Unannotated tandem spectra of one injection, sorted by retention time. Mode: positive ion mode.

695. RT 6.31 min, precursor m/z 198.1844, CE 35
# mass/charge,abundance
69.0151,218
71.9982,323
80.9836,337
82.8796,500
95.0158,648
96.8628,759
99.8800,405
111.0066,252
121.0687,531
124.1098,292
125.0127,477
134.9803,206
138.8991,374
142.1828,254
151.9173,242
156.8276,971
163.1371,247
180.0055,999

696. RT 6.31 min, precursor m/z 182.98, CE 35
# mass/charge,abundance
141.8169,999
165.0659,64

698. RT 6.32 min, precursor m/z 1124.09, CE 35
# mass/charge,abundance
894.2375,999

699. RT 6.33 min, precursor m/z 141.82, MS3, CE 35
# mass/charge,abundance
97.8819,999
113.9986,77

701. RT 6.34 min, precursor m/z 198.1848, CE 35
# mass/charge,abundance
70.9311,102
72.0077,88
78.9386,86
80.9821,196
84.9027,181
99.9448,130
110.1415,132
110.9550,112
121.0663,190
124.8550,309
127.9575,297
140.0475,84
150.9716,71
156.1012,120
156.8832,361
162.8819,79
170.1906,90
180.0195,999

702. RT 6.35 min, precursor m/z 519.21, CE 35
# mass/charge,abundance
458.9451,183
460.2778,430
473.1544,999
491.5676,810
500.8967,429
502.2573,410
502.9480,869

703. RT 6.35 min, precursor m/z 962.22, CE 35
# mass/charge,abundance
422.6927,448
568.7302,963
753.5023,638
903.5817,923
922.7999,436
955.7222,999

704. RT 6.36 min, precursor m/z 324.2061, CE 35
# mass/charge,abundance
268.2449,208
269.2523,999
288.9987,62
307.1858,41

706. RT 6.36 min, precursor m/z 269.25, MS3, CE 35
# mass/charge,abundance
146.9877,33
212.1382,409
213.0732,999
253.1503,61

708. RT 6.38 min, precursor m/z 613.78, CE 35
# mass/charge,abundance
479.0538,999
546.3642,197
566.9965,803
577.0991,768
584.7200,207
594.7089,688

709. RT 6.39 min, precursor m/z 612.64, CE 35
# mass/charge,abundance
521.7689,999
567.6295,984

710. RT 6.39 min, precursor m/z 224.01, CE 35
# mass/charge,abundance
153.0764,40
177.9443,47
182.9856,999
193.1470,46
200.7872,44
205.9195,80
207.1192,235
208.1236,76

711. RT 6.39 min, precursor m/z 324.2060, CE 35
# mass/charge,abundance
268.2074,317
269.2053,999
288.9789,62
307.1030,42

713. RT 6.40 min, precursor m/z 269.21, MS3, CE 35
# mass/charge,abundance
212.0649,478
213.1096,999
253.2934,54

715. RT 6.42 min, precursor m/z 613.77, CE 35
# mass/charge,abundance
211.4796,917
549.9735,851
583.8918,999

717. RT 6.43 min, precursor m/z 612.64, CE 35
# mass/charge,abundance
570.9318,498
595.0864,999

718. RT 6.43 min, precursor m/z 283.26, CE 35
# mass/charge,abundance
94.9710,77
97.0112,51
108.9428,79
128.8340,31
151.0487,97
156.0746,36
177.1444,87
179.1140,50
196.0868,47
202.8770,32
204.9359,64
223.0237,67
237.0049,72
239.2774,47
241.9609,227
247.2150,298
265.1204,999
268.3275,52

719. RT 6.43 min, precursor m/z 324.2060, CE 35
# mass/charge,abundance
213.0233,58
268.2644,169
269.2913,999
271.2798,59
289.0313,171
307.1946,77

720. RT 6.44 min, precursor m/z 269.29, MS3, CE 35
# mass/charge,abundance
184.2560,72
212.2447,339
213.1754,999
253.0961,79

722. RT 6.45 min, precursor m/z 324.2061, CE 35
# mass/charge,abundance
268.1280,999

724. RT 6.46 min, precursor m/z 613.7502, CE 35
# mass/charge,abundance
278.1321,999
530.7759,195
560.6450,958
577.2077,543

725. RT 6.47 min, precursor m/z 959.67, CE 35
# mass/charge,abundance
569.2925,999

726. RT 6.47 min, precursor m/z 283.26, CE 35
# mass/charge,abundance
106.8548,49
109.0991,43
128.8455,36
133.1187,33
149.0047,57
228.8820,31
236.8810,119
237.8231,32
241.0064,55
241.7675,294
247.2111,507
265.2457,999

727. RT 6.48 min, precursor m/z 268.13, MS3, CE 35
# mass/charge,abundance
212.0706,999
252.2341,64

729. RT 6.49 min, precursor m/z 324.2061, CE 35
# mass/charge,abundance
268.2177,999

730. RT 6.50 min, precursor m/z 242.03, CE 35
# mass/charge,abundance
200.9107,999
214.1100,60
224.1410,44

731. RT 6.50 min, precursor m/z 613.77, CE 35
# mass/charge,abundance
355.1133,587
442.9298,556
479.3243,904
533.6617,363
542.8224,678
567.2075,999
573.4097,274

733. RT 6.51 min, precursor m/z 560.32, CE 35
# mass/charge,abundance
425.0561,342
518.7693,90
523.7231,461
541.8517,999
542.8237,149

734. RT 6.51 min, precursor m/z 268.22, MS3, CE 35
# mass/charge,abundance
212.0297,999
252.0712,96

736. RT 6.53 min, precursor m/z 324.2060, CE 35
# mass/charge,abundance
268.1953,999

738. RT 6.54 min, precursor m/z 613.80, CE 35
# mass/charge,abundance
286.4731,209
568.8676,93
595.9664,862
599.4283,999

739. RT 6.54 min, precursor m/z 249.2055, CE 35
# mass/charge,abundance
116.9786,61
158.9439,75
172.9275,999
174.9028,167
193.0587,42
203.0654,51
231.0538,121

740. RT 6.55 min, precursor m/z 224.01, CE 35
# mass/charge,abundance
140.1461,42
177.9978,73
182.9945,999
193.1074,57
200.8194,70
207.0367,594

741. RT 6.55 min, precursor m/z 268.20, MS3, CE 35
# mass/charge,abundance
212.1400,999
252.1927,56

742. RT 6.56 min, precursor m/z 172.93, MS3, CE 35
# mass/charge,abundance
58.8703,587
114.5765,744
116.8293,999

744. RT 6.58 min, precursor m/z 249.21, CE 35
# mass/charge,abundance
114.9421,169
116.9715,75
172.9851,999
174.8989,81
189.1404,48
203.0011,53
220.9499,40
231.1451,169

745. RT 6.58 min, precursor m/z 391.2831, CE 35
# mass/charge,abundance
117.0871,123
148.9667,817
150.0747,541
167.8962,999
193.1427,106
259.7336,65
260.9561,374
279.0631,324
279.9374,964
302.2173,163
312.2739,49
346.1700,49
351.0186,143
361.3693,111
374.9941,97
383.9012,325

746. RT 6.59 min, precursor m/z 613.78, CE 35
# mass/charge,abundance
356.8909,284
518.8500,397
575.8832,999

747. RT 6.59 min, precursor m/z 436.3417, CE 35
# mass/charge,abundance
348.0669,30
391.0001,999
419.2976,35

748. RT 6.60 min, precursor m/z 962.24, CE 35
# mass/charge,abundance
939.9888,293
941.0325,999
952.8832,522

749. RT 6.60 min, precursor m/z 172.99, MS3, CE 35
# mass/charge,abundance
101.0333,342
105.9491,217
114.7377,428
117.0154,999

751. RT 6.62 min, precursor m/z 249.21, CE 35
# mass/charge,abundance
97.1260,42
100.8909,65
132.9277,34
158.9440,43
172.9725,999
175.0885,69
189.0798,32
190.9064,42
202.9485,87
220.7728,109
231.0639,157

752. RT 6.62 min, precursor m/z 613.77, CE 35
# mass/charge,abundance
222.1081,135
284.0434,262
288.6849,99
310.1334,595
357.1433,325
549.8326,419
567.5489,439
572.8890,248
582.8854,523
595.4464,999

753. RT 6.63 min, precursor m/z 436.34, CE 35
# mass/charge,abundance
259.7603,37
391.0178,999
417.9109,86

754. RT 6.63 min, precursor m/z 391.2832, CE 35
# mass/charge,abundance
148.9344,999
149.9918,551
167.1029,288
167.8903,148
261.1944,75
261.9774,102
279.2803,817
280.1623,442
288.0826,82
343.1372,34
363.7611,39
374.3875,164

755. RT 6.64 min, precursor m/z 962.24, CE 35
# mass/charge,abundance
952.5809,999

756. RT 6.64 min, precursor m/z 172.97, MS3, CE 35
# mass/charge,abundance
57.0354,58
59.0062,350
114.9916,175
116.9504,999

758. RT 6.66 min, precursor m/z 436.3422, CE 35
# mass/charge,abundance
391.1219,999
418.2142,58

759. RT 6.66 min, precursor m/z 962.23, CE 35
# mass/charge,abundance
461.0532,999
747.2789,279
882.1242,884

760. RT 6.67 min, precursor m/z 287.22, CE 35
# mass/charge,abundance
124.8328,74
144.9754,82
157.0646,87
177.1100,58
183.1289,111
186.9891,93
193.0252,67
199.0974,117
213.1062,108
222.9086,243
224.9078,218
227.0761,114
234.9330,424
240.9055,306
242.2347,80
246.0698,102
269.1103,999
270.2282,169

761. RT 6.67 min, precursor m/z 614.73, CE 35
# mass/charge,abundance
453.4120,423
477.7374,331
537.0910,693
578.1980,888
587.3074,999

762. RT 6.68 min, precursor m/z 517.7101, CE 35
# mass/charge,abundance
283.1806,572
420.8102,350
431.7619,148
457.5425,999
458.3083,451
459.3775,839
488.3443,400

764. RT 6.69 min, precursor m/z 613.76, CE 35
# mass/charge,abundance
595.8732,999

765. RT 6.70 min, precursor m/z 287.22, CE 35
# mass/charge,abundance
106.9966,648
124.8536,217
154.9272,168
163.0386,128
199.0557,631
209.0906,364
224.9062,265
255.8709,589
257.2530,350
269.0353,999

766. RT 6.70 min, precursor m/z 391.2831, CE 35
# mass/charge,abundance
148.8385,999
150.0316,451
167.0242,392
167.9033,191
195.9956,56
260.8050,109
261.8092,128
278.9509,304
280.0376,643
299.1618,54
351.2519,51
361.8970,51
368.6893,35
373.7961,115
375.0288,46

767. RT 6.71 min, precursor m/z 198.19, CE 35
# mass/charge,abundance
66.8902,59
70.9374,77
80.8905,235
83.0008,489
85.9197,60
94.9886,143
96.9827,545
99.8546,54
106.9175,281
110.9834,293
113.9257,238
121.0808,257
139.1076,70
156.9539,999
163.0047,62
170.0751,78
180.0897,464
180.8717,112

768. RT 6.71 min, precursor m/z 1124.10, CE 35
# mass/charge,abundance
758.3440,240
947.5667,999

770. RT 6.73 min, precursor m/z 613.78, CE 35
# mass/charge,abundance
345.0005,232
495.4529,577
557.1949,250
584.0615,691
592.6821,999
596.4075,445

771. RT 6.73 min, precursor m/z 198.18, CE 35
# mass/charge,abundance
68.9162,279
80.9570,366
82.9534,431
94.9379,313
97.0812,644
99.9399,223
106.9760,318
108.9419,280
111.0317,102
121.1088,356
124.0407,95
128.1290,219
151.9067,94
156.8287,514
163.1159,178
170.1347,277
180.0775,999
181.2251,221

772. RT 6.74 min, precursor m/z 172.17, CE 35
# mass/charge,abundance
130.8900,999
144.1055,51
150.9597,54
153.9633,297

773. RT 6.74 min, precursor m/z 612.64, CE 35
# mass/charge,abundance
521.8537,273
544.7375,561
545.4196,999

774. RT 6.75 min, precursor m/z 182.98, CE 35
# mass/charge,abundance
141.8260,999
165.0398,42

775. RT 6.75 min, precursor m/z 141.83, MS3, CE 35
# mass/charge,abundance
97.8975,999
113.9346,78

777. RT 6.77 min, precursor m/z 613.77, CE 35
# mass/charge,abundance
356.0201,999
475.0747,182
476.0196,233
491.3770,564
497.6640,88
554.6987,85
557.7198,264
577.1526,94
582.7689,65
595.9402,636

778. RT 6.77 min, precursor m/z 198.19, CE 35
# mass/charge,abundance
66.9568,143
79.0968,138
82.9677,503
92.9036,312
94.8898,357
96.9496,909
109.0410,135
109.9662,141
114.0436,291
121.0122,439
125.0266,180
128.1596,136
136.9355,214
157.0329,605
162.9471,126
170.0422,275
180.0972,999
180.9102,165

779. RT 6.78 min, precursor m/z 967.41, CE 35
# mass/charge,abundance
842.4868,670
894.5156,561
903.2704,970
945.1954,361
967.4196,999

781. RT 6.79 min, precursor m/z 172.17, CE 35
# mass/charge,abundance
112.9469,122
128.0665,81
129.9143,78
130.9336,999
153.9888,171

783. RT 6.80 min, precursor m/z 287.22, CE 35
# mass/charge,abundance
124.9427,139
128.8543,218
157.0668,98
211.0152,142
212.8444,272
224.7750,347
243.0491,186
246.0214,149
259.1938,999
268.9095,50

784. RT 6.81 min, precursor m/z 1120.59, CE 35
# mass/charge,abundance
358.9593,999
893.8466,376

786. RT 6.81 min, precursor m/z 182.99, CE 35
# mass/charge,abundance
141.8430,999
165.0659,37

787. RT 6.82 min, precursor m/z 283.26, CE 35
# mass/charge,abundance
95.0476,80
134.9959,45
136.8834,38
149.0797,33
150.9841,46
165.0177,114
177.1779,40
199.2430,39
217.1977,35
223.1279,33
237.1142,55
240.2343,42
241.8358,497
255.0587,39
265.2296,999

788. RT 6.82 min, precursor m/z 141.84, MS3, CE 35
# mass/charge,abundance
97.8847,999
113.9932,74

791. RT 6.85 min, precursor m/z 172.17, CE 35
# mass/charge,abundance
130.8157,999
154.1808,659

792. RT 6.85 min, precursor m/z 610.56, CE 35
# mass/charge,abundance
356.0605,192
418.3553,667
449.1649,226
575.2043,999
591.7184,911
592.9722,512

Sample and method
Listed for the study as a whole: food metagenome, blank sample
MS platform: LTQ-FT (Thermo Fisher Scientific)
Sample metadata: organism: food metagenome; food: Lactic acid bacteria beverages
Dataset: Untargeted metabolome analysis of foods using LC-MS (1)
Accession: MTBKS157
